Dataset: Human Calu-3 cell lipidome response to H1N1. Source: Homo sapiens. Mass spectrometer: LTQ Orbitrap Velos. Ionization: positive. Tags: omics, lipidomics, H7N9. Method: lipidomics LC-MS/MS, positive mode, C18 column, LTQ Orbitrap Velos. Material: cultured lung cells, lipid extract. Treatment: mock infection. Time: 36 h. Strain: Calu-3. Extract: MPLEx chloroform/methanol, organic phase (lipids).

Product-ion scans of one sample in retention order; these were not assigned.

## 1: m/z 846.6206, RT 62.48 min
strong (>30%): 787.6932 846.6149
medium (5-30%): 371.4080 643.7689 661.8684 723.6472 788.8774 803.5342
weak (<5%): 401.4824 526.3011 589.7430 635.3974 659.6530 827.7362

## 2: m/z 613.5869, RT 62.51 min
strong (>30%): 264.2235 265.2930 281.1844 297.2165 371.3021
medium (5-30%): 315.3089 353.3132 355.2234 356.1084 357.1751 358.0868 373.3360 555.5677 595.5689

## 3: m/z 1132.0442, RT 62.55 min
strong (>30%): 441.6538 486.2120 827.6481 849.8855 945.0372 1104.5715 1113.8600 1128.2053
medium (5-30%): 215.8746 287.1855 301.0305 694.9792 925.6554

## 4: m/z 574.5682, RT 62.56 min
strong (>30%): 320.1989 323.2730 366.1639 373.7392 389.1188 457.5605 556.5370 558.1415
medium (5-30%): 134.0644 226.1786 277.3444 441.5392 557.4642

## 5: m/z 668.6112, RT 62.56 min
strong (>30%): 650.6437
medium (5-30%): 266.2835 283.2629 284.2946 311.2941 312.2952 384.3829 632.6310
weak (<5%): 95.0856 313.3019

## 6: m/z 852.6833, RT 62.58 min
strong (>30%): 183.9532 793.7146
medium (5-30%): 822.9810 834.8230

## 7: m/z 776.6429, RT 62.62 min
strong (>30%): 183.9995 184.9883
medium (5-30%): 186.0351 758.8948
weak (<5%): 425.2296 565.5144 591.7959 733.6700

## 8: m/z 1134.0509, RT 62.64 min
strong (>30%): 389.1606 522.7219 621.4789 685.6026 686.6393 758.4130 811.0068 844.3180 905.0079 946.7391 948.5826 1074.0485 1116.1581 1118.2366

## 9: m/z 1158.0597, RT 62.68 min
strong (>30%): 481.4755 498.3327 553.4601 590.0305 723.6528 970.4856 987.8208 996.9929 998.0336 1096.5771 1098.3357 1099.0033 1128.1553 1140.1465

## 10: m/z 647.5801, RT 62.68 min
strong (>30%): 591.5318 629.5013 630.5489
medium (5-30%): 233.0675 269.2945 295.3681 349.3140 361.3396 389.2355 391.1940 587.4378 590.9164 611.7964 619.1785

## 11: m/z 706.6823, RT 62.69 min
strong (>30%): 184.0729
medium (5-30%): 580.3618
weak (<5%): 185.0769 454.2200

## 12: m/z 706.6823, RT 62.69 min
strong (>30%): 184.0346 579.7003 580.5287 581.4046
medium (5-30%): 185.0686 339.3483 451.3377 503.2457 565.7563 648.5399 688.5845 689.6733 690.3796
weak (<5%): 684.1613

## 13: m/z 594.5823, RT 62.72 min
strong (>30%): 310.2816
medium (5-30%): 328.3372 558.5797 594.5831
weak (<5%): 169.1771 282.3491 311.1872 320.2090 327.3522 339.2899 512.7742 576.5781 579.1163

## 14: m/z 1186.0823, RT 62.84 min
strong (>30%): 580.5230 585.6218 799.3389 883.8313 904.4036 1024.8280 1125.7170 1126.9598 1168.1025
medium (5-30%): 605.6309 909.9099 918.8461 957.8807 1083.9763

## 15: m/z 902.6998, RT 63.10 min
strong (>30%): 184.0115 761.6490
medium (5-30%): 592.5828 717.7799 719.7175 842.6754 843.7740 884.7089
weak (<5%): 885.6470

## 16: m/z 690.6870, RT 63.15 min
strong (>30%): 690.6882
medium (5-30%): 184.0019 265.2229 266.1783 565.2803 579.3702 672.6347 673.6557
weak (<5%): 350.3834 453.2565 616.8386 632.6544 634.7308 674.5731

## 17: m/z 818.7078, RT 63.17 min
strong (>30%): 184.0730
medium (5-30%): 185.0767 186.0775
weak (<5%): 124.9997 187.0809

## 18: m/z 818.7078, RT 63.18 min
strong (>30%): 184.0200 185.0171 800.8016
medium (5-30%): 186.0491 633.6812 759.6462
weak (<5%): 720.7610

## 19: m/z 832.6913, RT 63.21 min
strong (>30%): 184.0227 691.6462 789.5928
medium (5-30%): 185.1551 448.4752 647.8111 709.8339 773.6450 811.5793 814.6576
weak (<5%): 385.3978 496.3771 689.6162 815.8075

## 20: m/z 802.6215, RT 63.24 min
strong (>30%): 184.0308 661.6875
medium (5-30%): 184.9962
weak (<5%): 186.1043

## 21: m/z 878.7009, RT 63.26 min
strong (>30%): 184.0898 695.6188 819.5071
medium (5-30%): 694.6185 696.5597 737.7499 780.6870 820.2079 833.6528 835.5760 860.6619 869.4545
weak (<5%): 470.3419 807.5566

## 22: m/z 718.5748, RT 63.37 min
strong (>30%): 184.0087
medium (5-30%): 577.6448
weak (<5%): 480.4552 699.8824 700.7441

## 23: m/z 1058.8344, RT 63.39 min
strong (>30%): 1022.7589 1040.9163
medium (5-30%): 456.3811 723.5275 774.8406 799.5500 935.6873 999.7406 1009.1626 1013.1213 1015.5736 1020.7980 1035.4214 1042.9852

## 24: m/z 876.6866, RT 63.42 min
strong (>30%): 184.0062 735.7477 817.6414 833.6646
medium (5-30%): 693.6276 694.7864 752.7368 753.6740 816.9565 818.4597 832.8142 858.7407 859.7178 867.2593

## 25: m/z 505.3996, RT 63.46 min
strong (>30%): 149.0931 417.2779 431.3177 488.1923 492.1133
medium (5-30%): 124.9323 137.8306 154.9583

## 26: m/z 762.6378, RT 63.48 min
strong (>30%): 184.0398
medium (5-30%): 185.2165 186.0352 608.3754 617.7596 639.6663 744.5492
weak (<5%): 324.3508 473.3706 553.6999 621.6284 703.6600 719.5607 745.8142

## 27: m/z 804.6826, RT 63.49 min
strong (>30%): 184.0007 663.7024
medium (5-30%): 184.9816 185.9742 661.6383 662.6626 680.7501
weak (<5%): 619.7386 786.7666

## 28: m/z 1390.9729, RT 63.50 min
strong (>30%): 952.2019 1371.5995 1372.9175
medium (5-30%): 296.8899 576.3269 713.9501 757.4109 766.5787 1056.2084 1295.1538 1343.5874 1346.8020 1356.0104 1357.1362

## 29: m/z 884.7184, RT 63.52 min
strong (>30%): 184.0748 223.9182 462.7117 475.4535 490.3161 491.2832 599.5996 601.6339 700.8970 825.8037 840.7090 841.6456 853.7935 866.7017

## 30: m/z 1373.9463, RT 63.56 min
strong (>30%): 547.6113 709.6388 784.6108 1023.8019 1189.9951 1313.8929 1343.7377 1356.2737
medium (5-30%): 818.7489 919.8335 958.1543 1005.8068 1280.2438 1347.5867

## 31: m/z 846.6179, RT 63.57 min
strong (>30%): 661.9344 723.5513 787.7035
medium (5-30%): 184.0884 371.2519 505.1377 525.4498 530.8657 592.3209 634.4962 643.6389 748.6379 769.8804 828.7085

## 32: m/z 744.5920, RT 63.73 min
strong (>30%): 184.0262
medium (5-30%): 504.4797 684.4636 685.5210 726.8091
weak (<5%): 347.1517 428.4811 431.3065 445.3731 480.5868 560.7894 603.7064 698.6217 725.7697

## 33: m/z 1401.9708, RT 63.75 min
strong (>30%): 485.3480 802.6422 815.6191 1089.6595 1357.9408 1365.8547 1383.7484 1385.6222
medium (5-30%): 944.2338 975.1484 1079.3064 1162.8979 1279.4443 1359.0819

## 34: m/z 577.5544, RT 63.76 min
strong (>30%): 135.0295 149.1346 238.2696 454.4024 503.5867 559.5867
medium (5-30%): 121.0426 123.1498 151.1125 221.2635 307.3423 320.3809 395.9362 441.3055

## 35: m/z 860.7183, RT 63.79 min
strong (>30%): 184.0233 474.4135 800.7191 801.7159 817.7129 822.3036 842.6381 843.7036 851.3268
medium (5-30%): 524.3640 579.7341 659.7792 662.5840 728.6187

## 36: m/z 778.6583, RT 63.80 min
strong (>30%): 184.0730
medium (5-30%): 185.0767 186.0774 654.6146
weak (<5%): 124.9998 146.9816

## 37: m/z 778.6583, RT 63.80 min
strong (>30%): 654.6729
medium (5-30%): 184.0038 184.9915
weak (<5%): 186.1173 655.3945

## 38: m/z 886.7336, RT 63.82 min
strong (>30%): 184.0519 827.6198 868.4664 869.5032
medium (5-30%): 394.4403 508.5989 630.3746 645.8228 679.0371 701.7515 703.6969 826.6595 828.6740 856.8821

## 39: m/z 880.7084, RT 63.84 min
strong (>30%): 184.0140 821.6726
medium (5-30%): 185.1745 186.0744 695.8136 697.1038 697.7090 739.7556 862.7058 863.7734 872.0256
weak (<5%): 593.6896 850.9255 872.7924

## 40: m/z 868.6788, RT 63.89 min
strong (>30%): 184.0434
medium (5-30%): 502.6060 541.3787 586.2513 614.0194 661.6883 809.5812 825.6610 826.6455 838.3809 849.9906 850.9133 851.7092 859.2194

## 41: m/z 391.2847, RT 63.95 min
strong (>30%): 294.3410
medium (5-30%): 293.6984 299.3105 333.2294 361.2104 373.4138 374.1128
weak (<5%): 95.1116 107.1163 199.2554 223.2176 317.2791 347.0406 376.2043

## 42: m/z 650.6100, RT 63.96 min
strong (>30%): 266.2841 284.2946 302.3052 632.6329
medium (5-30%): 366.3729 614.6224
weak (<5%): 95.0857 97.1013 109.1013 123.1166 254.2837 264.2674 282.2788 349.3460

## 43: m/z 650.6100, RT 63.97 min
strong (>30%): 632.6876
medium (5-30%): 284.2938 302.2225 614.6542
weak (<5%): 266.2361 633.4688

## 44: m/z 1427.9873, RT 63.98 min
strong (>30%): 576.5792 852.5885 1384.0562 1409.9097
medium (5-30%): 351.0174 573.5569 601.7673 843.6174 934.8865 1067.0269 1173.9268 1300.2279 1353.4894 1376.5560

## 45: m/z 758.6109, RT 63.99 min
strong (>30%): 184.0339
medium (5-30%): 417.2791 420.3314 496.4390 506.4174 582.5076 635.7122 699.4923 721.1898 722.6346 740.5402 741.3887
weak (<5%): 364.1859 723.7469

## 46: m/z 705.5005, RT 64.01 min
strong (>30%): 184.0730 327.0776 453.2184 579.3589 705.4999
weak (<5%): 185.0768

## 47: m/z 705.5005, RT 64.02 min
strong (>30%): 579.4280
medium (5-30%): 453.2645 454.2269 580.4664 648.3188 661.3550 676.2246 683.1536
weak (<5%): 263.1937 561.4752 590.4871 649.6337 673.3636 684.2208

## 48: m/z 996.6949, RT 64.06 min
strong (>30%): 728.5239 745.6803 778.9001 810.5383 833.5406 834.3185 838.8981 909.5425 960.2040 978.0745 979.5123
medium (5-30%): 303.2651 813.6464 827.5739

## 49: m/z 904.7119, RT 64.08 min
strong (>30%): 184.0018 845.7760
medium (5-30%): 617.5524 619.7236 649.6987 672.6101 781.3997 817.6605 818.8995 848.0403 864.6382 887.0743 887.8025 897.1268

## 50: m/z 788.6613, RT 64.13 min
strong (>30%): 184.0023
medium (5-30%): 603.6348 703.0846
weak (<5%): 538.5771 665.6089 758.8615 762.9323 770.7681 784.8568

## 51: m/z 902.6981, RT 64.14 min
strong (>30%): 183.9762 842.5885 843.6713
medium (5-30%): 520.5143 883.9609 885.0522
weak (<5%): 464.4455 492.5623 592.6883 718.7778 719.6221 858.7499 859.7128 885.7909

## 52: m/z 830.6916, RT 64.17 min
strong (>30%): 184.0087
medium (5-30%): 184.9943 186.0226 689.7797
weak (<5%): 490.2315 688.8079 812.8326

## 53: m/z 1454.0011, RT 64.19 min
strong (>30%): 577.2912 602.4809 603.7467 616.7514 748.1323 815.6163 852.6158 853.4843 879.8860 1002.8530 1417.9419
medium (5-30%): 1157.2086 1239.7152 1392.3103

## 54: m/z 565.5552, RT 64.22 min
strong (>30%): 253.2173 297.2189 309.2918
medium (5-30%): 123.0341 141.1624 155.1615 169.1520 183.1619 197.2442 211.1934 239.1938 281.2895 547.4164 548.1646

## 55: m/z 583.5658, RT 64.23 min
strong (>30%): 274.7100 279.1687 303.1566 311.3348 456.1604 510.7732 526.4909 527.2241 565.7213
medium (5-30%): 247.1519 460.4401 509.0124 535.0687 577.0018

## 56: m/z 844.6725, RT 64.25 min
strong (>30%): 184.0642
medium (5-30%): 502.5424 503.3334 504.1884 505.4225 520.7383 562.6292 593.3083 659.6733 746.8297 784.8381 800.8822 816.5437 826.9310

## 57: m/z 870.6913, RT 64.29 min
strong (>30%): 183.9952
medium (5-30%): 588.5154 811.7253 812.7299 851.9225 853.2268
weak (<5%): 185.0769 496.5439 604.5779 625.5480 749.2920 788.6837 813.9747 853.8777

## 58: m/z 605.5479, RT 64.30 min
strong (>30%): 265.2611 266.2430 267.1606
medium (5-30%): 149.1930 165.1607 247.2964 268.2860 321.3168 531.7740 545.7028 549.4370 550.6674 574.3192 577.4476

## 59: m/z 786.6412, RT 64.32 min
strong (>30%): 184.0665 392.2475 395.3562 768.7416
medium (5-30%): 364.3260 420.4299 462.3611 474.4814
weak (<5%): 363.0424 367.3601 498.4684 515.3743 726.9347 727.6130

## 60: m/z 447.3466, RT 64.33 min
strong (>30%): 141.0636 289.1778
medium (5-30%): 99.0807 307.2194
weak (<5%): 148.9598 429.3743 430.6713

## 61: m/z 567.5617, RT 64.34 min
strong (>30%): 291.2167 310.3766 353.4374 511.2025 549.9301
medium (5-30%): 123.1068 197.0938 217.0378 251.0736 254.1212 259.2423 283.8777 292.1639 309.3269

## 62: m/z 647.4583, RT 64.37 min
strong (>30%): 441.3000 647.4668
medium (5-30%): 591.4396
weak (<5%): 347.2547 385.2787 442.2935 592.4745

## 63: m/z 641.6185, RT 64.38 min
strong (>30%): 227.2377 287.2252 315.3573 393.3478 421.0783 501.5668 509.4279 598.7378
medium (5-30%): 127.1602 274.8596 330.8430 359.3857 372.6599 464.7524

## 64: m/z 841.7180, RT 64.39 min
strong (>30%): 184.0971 782.6270
medium (5-30%): 531.0906 559.5439 573.5128 613.4399 615.7100 632.9680 635.6833 657.8385 688.8203 717.8677 823.7638 832.2008

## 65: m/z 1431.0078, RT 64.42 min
strong (>30%): 658.5681 824.6827 843.6548 975.6611 1046.8435 1092.7925 1273.9966 1333.8517 1385.3452 1394.7524 1395.3945 1399.7812 1409.6051 1413.6356

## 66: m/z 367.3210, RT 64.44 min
strong (>30%): 275.2840 293.2896 349.2591
medium (5-30%): 95.1318 121.1000 123.1279 135.1016 137.1518 149.1363 163.0901 179.0923 291.3406 294.3607 331.3060

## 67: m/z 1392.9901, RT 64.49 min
strong (>30%): 749.4399 768.4871 796.3831 818.2574 1350.0176 1373.9779 1375.4575
medium (5-30%): 755.4464 838.6412 1040.9187 1179.3467 1236.2212 1260.5803 1341.0817

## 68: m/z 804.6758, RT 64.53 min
strong (>30%): 183.9738
medium (5-30%): 185.0124 185.9678

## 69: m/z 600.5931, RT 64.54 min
strong (>30%): 245.2452 265.1312 319.3137 321.2816
medium (5-30%): 133.0648 135.0073 159.0237 177.1663 320.2261 474.3807 517.6083 527.5960 582.4933 584.0942

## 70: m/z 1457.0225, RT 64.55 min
strong (>30%): 809.6249 810.5223 824.8773 869.4510 882.8914 885.6204 1187.1345 1295.0912 1382.2444 1396.9343
medium (5-30%): 848.5751 877.0328 1015.8116 1200.8086

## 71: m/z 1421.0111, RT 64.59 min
strong (>30%): 335.3967 669.5740 800.3103 832.5944 873.7386 1356.4960 1376.5808 1401.9115 1402.9261
medium (5-30%): 573.6964 872.8673 1065.8391 1166.6993 1372.6729

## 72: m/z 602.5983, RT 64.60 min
strong (>30%): 135.1487 245.2872 263.2633 265.2416 319.3712 320.3090 529.6748
medium (5-30%): 252.2714 321.3404 380.4211 528.4935 543.6495 546.7224 584.4700

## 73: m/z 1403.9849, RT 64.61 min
strong (>30%): 575.5233 709.6665 742.5795 755.4390 756.3056 757.3257 805.2969 905.7327 1076.0049 1196.4114 1368.7632 1385.1947 1386.1953 1387.0900

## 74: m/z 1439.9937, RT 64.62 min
strong (>30%): 865.5066
medium (5-30%): 575.5253 593.3323 837.5216 839.5483 847.5042 849.5361 853.4630 866.7605 867.6598 875.5277 891.6431 893.6318 1422.2720

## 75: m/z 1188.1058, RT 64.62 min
strong (>30%): 241.2175 527.3118 599.5209 841.8389 881.2142 1046.9619 1052.0428 1059.8052 1155.9681 1170.2104 1177.8032
medium (5-30%): 874.7179 1086.7971 1137.5769

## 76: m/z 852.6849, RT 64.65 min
strong (>30%): 184.0108 793.6450
medium (5-30%): 711.7855 792.7246
weak (<5%): 502.4217 566.6477 669.8075 809.6156 834.8000

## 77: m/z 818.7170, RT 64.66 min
strong (>30%): 184.0654
medium (5-30%): 166.1787 185.1407 275.2736 532.5356 633.7051 759.6841 800.7463
weak (<5%): 538.5521 561.6617 567.5408 578.8466 760.8140 775.4023

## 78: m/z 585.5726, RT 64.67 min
strong (>30%): 567.6506
medium (5-30%): 314.2499 315.3376 423.4426 443.3058 459.5203 473.3253 501.4610 544.2444 568.9216
weak (<5%): 401.9479 539.6248 541.9619

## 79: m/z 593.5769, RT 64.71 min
strong (>30%): 225.2652 281.3005 282.2608 309.3262 335.4123 336.4126 337.3268 585.0237
medium (5-30%): 263.2060 264.2804 275.3159 311.2644 381.3844 575.5397

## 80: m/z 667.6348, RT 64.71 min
strong (>30%): 311.2943 312.2984
medium (5-30%): 170.8094 257.2474 327.1734 390.1973 429.1018 571.0768 590.8081 636.8640 657.5482
weak (<5%): 165.0804 431.7180 577.6153

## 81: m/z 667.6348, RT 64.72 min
strong (>30%): 311.3225 312.3736 649.6639
medium (5-30%): 327.3012 357.4397 410.4793 607.2163 623.5001 632.9458 650.6312
weak (<5%): 213.1380 429.4703 609.4789 631.9780

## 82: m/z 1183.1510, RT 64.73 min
strong (>30%): 1165.4102
medium (5-30%): 559.7089 770.8870 902.2378 918.6227 969.0830 1016.0957 1020.9243 1084.8317 1095.2489 1120.8386 1122.7529 1145.2565 1177.4126

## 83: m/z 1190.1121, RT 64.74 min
strong (>30%): 571.5065 1172.1084 1173.4082
medium (5-30%): 292.1366 359.1151 504.3475 565.4694 654.7051 822.7386 893.9377 982.9515 987.1185 1127.7678 1158.2797

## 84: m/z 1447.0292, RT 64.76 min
strong (>30%): 827.0187 846.6167 854.5908 871.4618 872.4962 898.6117 1410.4944
medium (5-30%): 574.6301 575.6935 645.5245 825.5463 828.5521 853.4639 875.6195

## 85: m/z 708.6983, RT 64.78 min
strong (>30%): 439.4535 565.7294 691.5815 692.5769
medium (5-30%): 349.3584 440.3655 495.8367 563.7319 566.3530 611.8496 617.7324 653.4330 663.3265 673.5632

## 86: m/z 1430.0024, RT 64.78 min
strong (>30%): 749.7322 753.7096 857.8174 881.5078 1091.1062 1412.3300
medium (5-30%): 577.5628 684.9779 844.4320 1024.1005 1056.2291 1173.1973 1368.0908 1400.5067

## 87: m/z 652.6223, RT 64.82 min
strong (>30%): 341.2714 397.3869 609.5425 635.6201
medium (5-30%): 289.7588 293.3426 320.3372 452.5027 508.1016 542.4678 593.2531 623.9640 634.7828

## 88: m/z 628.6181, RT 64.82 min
strong (>30%): 95.0855 97.1021 109.1004 160.0027 205.0217 208.1997 227.0181 288.2735 408.1680 462.4006 479.4795 540.9914 579.4417 628.6168

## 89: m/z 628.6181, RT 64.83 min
strong (>30%): 341.2613 610.6745 611.6895
medium (5-30%): 243.2981 247.0767 342.2552 345.2341 415.3865 507.5173 544.4656 568.6743 570.3810 572.0024 573.9205

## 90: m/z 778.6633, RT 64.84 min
strong (>30%): 184.0179 654.6497
medium (5-30%): 185.0694 186.1147 760.9865
weak (<5%): 735.9297 761.6173

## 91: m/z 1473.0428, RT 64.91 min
strong (>30%): 853.5035 854.5826 871.5332 872.5133 879.6019 880.5514 897.5531 898.5435
medium (5-30%): 575.6021 601.5215 851.5261 852.8104 869.5760 881.4758
